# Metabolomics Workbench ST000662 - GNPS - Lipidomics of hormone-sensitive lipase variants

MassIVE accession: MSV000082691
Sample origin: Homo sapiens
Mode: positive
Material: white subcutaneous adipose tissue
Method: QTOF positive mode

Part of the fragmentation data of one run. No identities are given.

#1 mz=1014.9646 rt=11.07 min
      Mass        int
  504.5150         20
  522.5195         43
  540.5381         13
  730.7021         17
  732.7211        136
  750.7282         25
  758.7371        290
  760.7541        112
  776.7438         43
  786.7684        108
  804.7759         13
  954.7235         13
 1014.9717       1000

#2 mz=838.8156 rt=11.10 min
      Mass        int
  262.2524         62
  537.4836         72
  537.5200         93
  551.5014        172
  565.5521       1000
  579.5297         81
  593.5827        169
  821.7914        104

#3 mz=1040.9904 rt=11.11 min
      Mass        int
  502.4977         14
  504.5169         21
  520.5090         10
  522.5234         32
  540.5362         10
  756.7198         16
  758.7326        197
  760.7502        107
  776.7407         20
  784.7506        218
  786.7643        108
  802.7626         31
  804.7767         17
  812.7749         10
  882.7570         24
 1037.6472         10
 1040.9878       1000

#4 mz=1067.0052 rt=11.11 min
      Mass        int
  504.5141         20
  522.5228         36
  782.7455         15
  784.7499        357
  786.7651        230
  802.7602         47
  804.7746         27
  810.7651         89
  812.7795         22
  828.7751         17
 1067.0033       1000

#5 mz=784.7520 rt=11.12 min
      Mass        int
  184.0742         14
  236.2386         10
  262.2535         22
  264.2685        162
  280.2624          8
  500.4803         10
  502.4963        114
  528.5136         18
  530.5289         11
  782.2440          8
  784.7513       1000

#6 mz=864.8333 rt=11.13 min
      Mass        int
  549.4882         42
  563.5023        161
  563.5371         93
  564.5064         43
  565.5513        981
  577.5173        547
  579.5304         56
  591.5650       1000
  593.5834         86
  605.5470        135
  619.6011         59
  847.8096        161

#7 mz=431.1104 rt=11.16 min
      Mass        int
  116.9692        217
  165.0913        147
  166.0945        145
  167.0710         57
  167.0970         54
  195.0365        748
  237.0834       1000
  431.1107         72

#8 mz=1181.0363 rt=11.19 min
      Mass        int
  599.5024         69
  601.5176        104
  603.5338         68
  879.7472         15
  881.7559        306
  883.7725         97
  907.7678         19
 1164.0178         14
 1181.0304       1000

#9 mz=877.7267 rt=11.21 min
      Mass        int
  575.5024         44
  576.5060         93
  577.5184        643
  578.5214       1000
  579.5284         44
  580.5345         58
  603.5339        397
  604.5376        752
  860.7784         65

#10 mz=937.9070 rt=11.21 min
      Mass        int
  577.5178        285
  578.5190        527
  579.5272        226
  580.5267        203
  604.5368        288
  606.5521        295
  607.5583        569
  608.5620        564
  634.5842        291
  635.5896        709
  636.5959       1000
  637.6009        606
  638.6031        578
  662.6140        151
  663.6180        283
  664.6252        294
  877.7198        158
  879.7400        144

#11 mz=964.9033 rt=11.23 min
      Mass        int
  575.5009         91
  603.5316        193
  605.5432         81
  606.5449         57
  607.5431         41
  633.5795         53
  635.5871         43
  659.5951         76
  661.6094        266
  662.6061         57
  663.6231        188
  664.6219        109
  665.6274         87
  687.6267         93
  689.6411         50
  879.7366        107
  882.7598         65
  964.9052       1000

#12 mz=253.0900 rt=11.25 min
      Mass        int
   59.0653        543
  114.9527         44
  116.9694        969
  134.9795         84
  195.0364       1000
  253.0883        121

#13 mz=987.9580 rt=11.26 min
      Mass        int
  601.5175        525
  602.5212        796
  603.5338         79
  604.5356        107
  687.6263        465
  688.6304       1000
  689.6429        368
  690.6458        812
  970.8846        221
  984.7736         45

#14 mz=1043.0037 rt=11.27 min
      Mass        int
  504.5107         29
  522.5239         45
  758.7349         29
  760.7519        264
  778.7634         37
  786.7656        352
  788.7825         18
  804.7739         45
 1043.0048       1000

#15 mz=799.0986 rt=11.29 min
      Mass        int
  217.0182        539
  411.0464       1000
  587.0588         54
  605.0734        354
  799.1034        223

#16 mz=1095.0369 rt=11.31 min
      Mass        int
  530.5263         15
  548.5393         20
  784.7516         22
  786.7695         18
  810.7673         39
  812.7838        332
  814.7978        114
  830.7948         44
  838.7991         36
  840.8177         23
 1095.0356       1000

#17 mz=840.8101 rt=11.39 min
      Mass        int
  236.2393         23
  262.2537         83
  264.2701         26
  453.0957         10
  545.4509         12
  558.5598         24
  584.5734         63
  586.5887         24
  612.6052         21
  628.9896         16
  775.5408         11
  793.5574         20
  823.0201         14
  823.6833         16
  838.1031         14
  838.1701         10
  838.2004         10
  840.8113       1000

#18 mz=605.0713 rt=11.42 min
      Mass        int
  217.0183       1000
  411.0462        855
  605.0726        140

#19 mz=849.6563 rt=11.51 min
      Mass        int
  548.4733         43
  549.4869        529
  550.4897        938
  551.5012        134
  552.5040        252
  575.5020        473
  576.5058       1000
  577.5170        227
  578.5208        466
  603.5330        106
  604.5359        297
  832.7407         67

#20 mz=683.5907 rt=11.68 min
      Mass        int
  151.0757         19
  165.0915        129
  177.0910         38
  191.1061         51
  203.1071         67
  205.1208         44
  217.1217         17
  231.1371         26
  245.1519         21
  399.3535         17
  409.3498         22
  427.3552        372
  445.3666        329
  578.5231         16
  579.5448         16
  623.2961         16
  625.9927         31
  683.5952       1000

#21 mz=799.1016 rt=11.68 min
      Mass        int
  217.0185        551
  411.0468       1000
  587.0606         55
  605.0741        331
  799.1011        183

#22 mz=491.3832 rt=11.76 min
      Mass        int
   59.0642        296
  116.9699         25
  195.0366         60
  217.0099         19
  237.0853         23
  297.0993         15
  297.1431         33
  297.1722         18
  297.2452         15
  325.1971         16
  337.2111         16
  369.1285         17
  371.2269         52
  431.0833         16
  431.1066         36
  431.2489         25
  433.3529         24
  491.3829       1000

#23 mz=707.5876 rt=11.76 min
      Mass        int
  165.0917        189
  203.1071         30
  205.1243         24
  231.1382         26
  405.2885         17
  413.3221         17
  425.3288         24
  425.3460         23
  427.3582        239
  429.3735        100
  441.2961        110
  445.3672        182
  523.4363         17
  563.4700         25
  647.1776         34
  677.5878         19
  689.5840         36
  707.5955       1000

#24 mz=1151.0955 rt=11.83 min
      Mass        int
  588.6034          9
  606.6144         15
  810.7696         27
  866.8309         31
  868.8445        222
  870.8603        160
  872.8771          9
  886.8584         19
  888.8719         12
  894.8591         66
  896.8785         31
 1151.0992       1000

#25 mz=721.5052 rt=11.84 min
      Mass        int
   59.0647         40
  397.2730          7
  451.2180         13
  527.4028          6
  577.1218          7
  580.5367         65
  602.1421         10
  616.1730          6
  617.1608         24
  660.1434         20
  661.1459        136
  662.1233         11
  679.1456         15
  679.1680          6
  719.2530          7
  721.5026       1000

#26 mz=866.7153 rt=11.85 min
      Mass        int
  262.2541         96
  264.2690         42
  551.5025         13
  564.5022         12
  565.5182         45
  566.5229         35
  567.5210         34
  577.5164         12
  578.5168         30
  579.5306         83
  584.5753         72
  586.5905         42
  592.5394         32
  593.5419         51
  607.5490         12
  610.5854         14
  612.6046         36
  866.7241       1000

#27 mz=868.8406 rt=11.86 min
      Mass        int
  236.2377          9
  262.2532         70
  264.2683         51
  523.4706          8
  547.4701         14
  549.4875          8
  571.4714         30
  573.4854         39
  586.5906         48
  595.4672         11
  597.4868         27
  599.5067          7
  612.6053         77
  614.6234         14
  633.1738          8
  851.7098         30
  866.0847          7
  868.8452       1000

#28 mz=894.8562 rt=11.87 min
      Mass        int
  262.2532         89
  264.2688         31
  392.3903          5
  549.4873          6
  573.4873          8
  575.5060          7
  595.4681          6
  597.4866         26
  599.5028         21
  612.6061        117
  614.6201         36
  877.7220         19
  894.8604       1000

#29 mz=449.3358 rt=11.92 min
      Mass        int
   59.0647       1000
  195.0372         85

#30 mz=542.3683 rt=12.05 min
      Mass        int
  196.9753         55
  222.9921         61
  225.0071        401
  235.0281         97
  237.0436         44
  253.0383        145
  477.2881         64
  495.3001        113
  507.3336       1000
  524.3645         63
  525.3475        176
  542.3732        946
